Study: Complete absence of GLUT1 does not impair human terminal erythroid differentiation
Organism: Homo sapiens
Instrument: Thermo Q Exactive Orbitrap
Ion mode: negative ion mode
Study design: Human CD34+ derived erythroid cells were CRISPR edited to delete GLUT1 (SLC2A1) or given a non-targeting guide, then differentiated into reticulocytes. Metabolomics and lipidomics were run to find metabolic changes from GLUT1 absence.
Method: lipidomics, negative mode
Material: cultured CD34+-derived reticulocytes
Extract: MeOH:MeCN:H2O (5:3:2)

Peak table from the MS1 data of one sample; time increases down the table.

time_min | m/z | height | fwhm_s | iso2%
1.63 | 462.9634 | 6.2e4 | 2 | -
1.63 | 190.9853 | 2.8e4 | 61 | -
1.63 | 145.0971 | 1.8e4 | 25 | -
1.63 | 231.1345 | 1.7e4 | 22 | -
1.63 | 224.1402 | 1.7e4 | 6 | -
1.63 | 239.1399 | 1.6e4 | 32 | -
1.64 | 418.9736 | 1.0e5 | 3 | -
1.64 | 392.9766 | 6.2e4 | 2 | -
1.64 | 345.2072 | 4.6e4 | 2 | -
1.64 | 243.1965 | 4.2e4 | 3 | -
1.64 | 375.2175 | 4.2e4 | 2 | -
1.64 | 438.2134 | 4.1e4 | 2 | -
1.64 | 392.2205 | 1.9e4 | 12 | -
1.64 | 1028.1573 | 1.7e4 | 25 | -
1.64 | 1159.1658 | 1.4e4 | 7 | -
1.64 | 876.1459 | 1.3e4 | 3 | -
1.64 | 218.0059 | 9.6e4 | 124 | -
1.64 | 283.1545 | 3.7e4 | 3 | -
1.64 | 394.2364 | 2.1e4 | 8 | -
1.64 | 968.1938 | 2.0e4 | 58 | -
1.64 | 1176.1799 | 1.9e4 | 26 | -
1.64 | 345.1683 | 1.8e4 | 4 | -
1.64 | 157.0608 | 1.7e4 | 9 | -
1.64 | 175.0868 | 1.4e4 | 4 | -
1.64 | 279.1602 | 1.4e4 | 6 | -
1.64 | 262.1560 | 1.0e4 | 5 | -
1.65 | 570.4121 | 3.6e4 | 2 | -
1.65 | 207.1384 | 3.3e4 | 13 | -
1.65 | 515.3042 | 2.4e4 | 4 | -
1.65 | 299.0062 | 2.3e4 | 49 | -
1.65 | 187.0090 | 1.8e4 | 8 | -
1.65 | 150.0008 | 1.7e4 | 45 | -
1.65 | 216.8534 | 1.7e4 | 47 | -
1.65 | 164.0707 | 1.4e4 | 8 | -
1.65 | 817.1590 | 1.3e4 | 4 | -
1.65 | 182.8607 | 1.3e4 | 7 | -
1.65 | 152.0818 | 1.3e4 | 6 | -
1.66 | 451.3067 | 4.7e4 | 2 | -
1.66 | 223.1700 | 2.6e4 | 2 | -
1.66 | 146.0811 | 1.5e4 | 12 | -
